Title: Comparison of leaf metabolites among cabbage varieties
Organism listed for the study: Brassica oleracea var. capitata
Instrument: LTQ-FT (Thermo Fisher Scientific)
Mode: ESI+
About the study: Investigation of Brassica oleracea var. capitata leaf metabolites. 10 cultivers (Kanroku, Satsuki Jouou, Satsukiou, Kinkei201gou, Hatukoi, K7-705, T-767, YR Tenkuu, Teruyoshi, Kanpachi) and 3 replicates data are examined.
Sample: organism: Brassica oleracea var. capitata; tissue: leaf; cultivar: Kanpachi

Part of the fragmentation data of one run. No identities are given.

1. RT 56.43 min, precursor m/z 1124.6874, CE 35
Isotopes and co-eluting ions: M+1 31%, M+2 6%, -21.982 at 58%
#1 994.559; 7
#2 995.591; 7
#3 1065.648; 87
#4 1066.669; 100
#5 1096.742; 5
#6 1105.660; 22
#7 1106.599; 25

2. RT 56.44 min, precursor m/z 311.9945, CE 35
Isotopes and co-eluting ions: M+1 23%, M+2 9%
#1 177.008; 8
#2 203.939; 19
#3 205.992; 9
#4 210.113; 6
#5 211.062; 7
#6 246.065; 69
#7 247.101; 16
#8 248.073; 35
#9 249.056; 4
#10 269.941; 57
#11 283.140; 15
#12 283.985; 100

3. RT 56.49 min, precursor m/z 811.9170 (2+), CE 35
#1 666.238; 11
#2 667.051; 6
#3 680.259; 49
#4 681.052; 21
#5 722.820; 10
#6 723.549; 6
#7 728.153; 7
#8 736.798; 100
#9 737.532; 41
#10 788.364; 18
#11 789.142; 8
#12 793.719; 9
#13 802.152; 8
#14 1065.505; 5
#15 1066.506; 6
#16 1164.646; 10
#17 1165.611; 17
#18 1166.572; 7
#19 1222.646; 8

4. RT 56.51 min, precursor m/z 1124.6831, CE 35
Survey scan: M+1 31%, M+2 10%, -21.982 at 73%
#1 994.624; 5
#2 995.617; 4
#3 1065.582; 44
#4 1066.614; 100
#5 1105.614; 11
#6 1106.636; 26

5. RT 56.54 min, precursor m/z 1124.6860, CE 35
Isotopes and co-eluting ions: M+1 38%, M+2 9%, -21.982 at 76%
#1 994.622; 6
#2 995.682; 6
#3 1065.607; 90
#4 1066.630; 100
#5 1105.660; 20
#6 1106.665; 26

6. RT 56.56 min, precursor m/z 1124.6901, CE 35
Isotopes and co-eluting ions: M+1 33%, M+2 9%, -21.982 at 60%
#1 994.516; 6
#2 995.590; 6
#3 1065.633; 100
#4 1066.629; 93
#5 1105.643; 23
#6 1106.697; 27

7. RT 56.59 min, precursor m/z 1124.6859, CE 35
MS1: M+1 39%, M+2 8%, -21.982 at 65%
#1 994.657; 6
#2 995.754; 7
#3 1065.709; 73
#4 1066.646; 100
#5 1105.689; 17
#6 1106.710; 24

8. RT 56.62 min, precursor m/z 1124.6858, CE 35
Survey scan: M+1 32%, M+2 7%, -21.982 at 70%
#1 994.607; 6
#2 995.591; 7
#3 1065.696; 94
#4 1066.638; 100
#5 1105.727; 22
#6 1106.630; 24

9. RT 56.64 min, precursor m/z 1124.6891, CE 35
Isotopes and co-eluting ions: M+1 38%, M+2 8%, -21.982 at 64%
#1 994.581; 8
#2 995.612; 6
#3 1065.646; 100
#4 1066.662; 94
#5 1105.632; 21
#6 1106.637; 25

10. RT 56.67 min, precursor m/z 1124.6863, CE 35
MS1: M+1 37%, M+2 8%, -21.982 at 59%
#1 994.624; 7
#2 995.700; 8
#3 1065.691; 85
#4 1066.629; 100
#5 1105.695; 19
#6 1106.681; 28

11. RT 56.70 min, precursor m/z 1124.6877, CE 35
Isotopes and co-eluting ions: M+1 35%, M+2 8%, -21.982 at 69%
#1 995.599; 6
#2 1065.641; 51
#3 1066.655; 100
#4 1096.646; 5
#5 1105.820; 13
#6 1106.699; 23

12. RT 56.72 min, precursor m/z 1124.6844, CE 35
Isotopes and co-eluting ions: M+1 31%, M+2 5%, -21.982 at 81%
#1 994.549; 7
#2 995.594; 7
#3 1065.652; 100
#4 1066.640; 99
#5 1105.662; 24
#6 1106.665; 26

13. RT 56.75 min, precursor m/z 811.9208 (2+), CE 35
#1 666.306; 11
#2 680.288; 43
#3 681.031; 18
#4 722.993; 15
#5 728.144; 6
#6 736.848; 100
#7 737.570; 29
#8 788.552; 23
#9 794.046; 10
#10 802.179; 7
#11 1066.507; 7
#12 1164.522; 9
#13 1165.572; 19
#14 1166.570; 5
#15 1222.655; 8

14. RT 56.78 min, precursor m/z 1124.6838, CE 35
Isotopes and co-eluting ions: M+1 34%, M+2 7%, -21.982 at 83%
#1 994.595; 8
#2 995.630; 8
#3 1038.670; 4
#4 1065.715; 100
#5 1066.655; 98
#6 1105.677; 23
#7 1106.683; 27

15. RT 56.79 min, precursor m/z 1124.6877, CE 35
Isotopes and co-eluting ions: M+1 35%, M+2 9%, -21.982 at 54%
#1 994.670; 6
#2 995.729; 6
#3 1065.640; 82
#4 1066.672; 100
#5 1105.746; 20
#6 1106.674; 25

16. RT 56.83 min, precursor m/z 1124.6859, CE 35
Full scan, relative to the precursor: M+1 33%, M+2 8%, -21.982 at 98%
#1 994.619; 7
#2 995.587; 6
#3 1065.669; 100
#4 1066.613; 92
#5 1105.686; 21
#6 1106.665; 22

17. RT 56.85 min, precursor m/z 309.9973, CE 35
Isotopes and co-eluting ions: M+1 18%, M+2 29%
#1 177.065; 5
#2 201.996; 9
#3 204.082; 17
#4 208.084; 5
#5 209.113; 6
#6 244.061; 24
#7 245.004; 6
#8 246.064; 56
#9 247.062; 7
#10 267.980; 54
#11 281.935; 100

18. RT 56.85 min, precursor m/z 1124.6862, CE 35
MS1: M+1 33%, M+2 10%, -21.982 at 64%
#1 994.556; 5
#2 995.565; 7
#3 1065.655; 78
#4 1066.658; 100
#5 1105.672; 20
#6 1106.659; 24

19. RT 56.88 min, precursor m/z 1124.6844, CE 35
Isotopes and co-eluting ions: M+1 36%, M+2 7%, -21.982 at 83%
#1 994.594; 7
#2 995.620; 7
#3 1065.684; 90
#4 1066.658; 100
#5 1105.681; 22
#6 1106.677; 25

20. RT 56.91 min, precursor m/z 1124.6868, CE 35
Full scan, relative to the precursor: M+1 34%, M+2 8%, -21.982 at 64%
#1 994.552; 6
#2 995.626; 6
#3 1065.645; 63
#4 1066.632; 100
#5 1105.654; 15
#6 1106.629; 24

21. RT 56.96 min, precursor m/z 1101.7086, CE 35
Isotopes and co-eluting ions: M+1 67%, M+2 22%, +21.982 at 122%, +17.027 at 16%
#1 339.252; 6
#2 485.342; 18
#3 486.346; 7
#4 504.337; 5
#5 607.365; 8
#6 647.281; 28
#7 665.289; 100
#8 891.480; 8
#9 970.508; 6
#10 988.536; 6
#11 1043.525; 17
#12 1083.603; 27

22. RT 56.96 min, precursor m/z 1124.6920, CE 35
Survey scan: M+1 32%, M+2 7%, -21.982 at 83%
#1 994.661; 7
#2 995.648; 7
#3 1065.636; 93
#4 1066.622; 100
#5 1105.708; 22
#6 1106.652; 23

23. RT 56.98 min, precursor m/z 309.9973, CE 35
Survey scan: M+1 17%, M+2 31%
#1 177.091; 4
#2 202.054; 8
#3 204.071; 19
#4 209.105; 5
#5 244.020; 27
#6 245.096; 6
#7 246.093; 61
#8 247.219; 7
#9 267.973; 53
#10 281.934; 100

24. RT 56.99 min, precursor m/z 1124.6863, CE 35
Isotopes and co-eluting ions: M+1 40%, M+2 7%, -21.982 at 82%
#1 994.585; 7
#2 995.663; 7
#3 1065.664; 100
#4 1066.652; 92
#5 1095.701; 4
#6 1105.648; 26
#7 1106.657; 25

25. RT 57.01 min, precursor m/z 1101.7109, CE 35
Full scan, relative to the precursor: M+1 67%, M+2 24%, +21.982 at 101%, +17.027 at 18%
#1 339.184; 5
#2 485.253; 17
#3 486.325; 7
#4 607.499; 7
#5 647.334; 28
#6 665.266; 100
#7 891.380; 5
#8 892.396; 6
#9 970.648; 5
#10 1043.493; 16
#11 1083.616; 26

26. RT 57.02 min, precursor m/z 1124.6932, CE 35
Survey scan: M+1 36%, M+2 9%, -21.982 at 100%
#1 994.597; 8
#2 995.621; 7
#3 1065.694; 100
#4 1066.662; 90
#5 1105.706; 24
#6 1106.667; 25
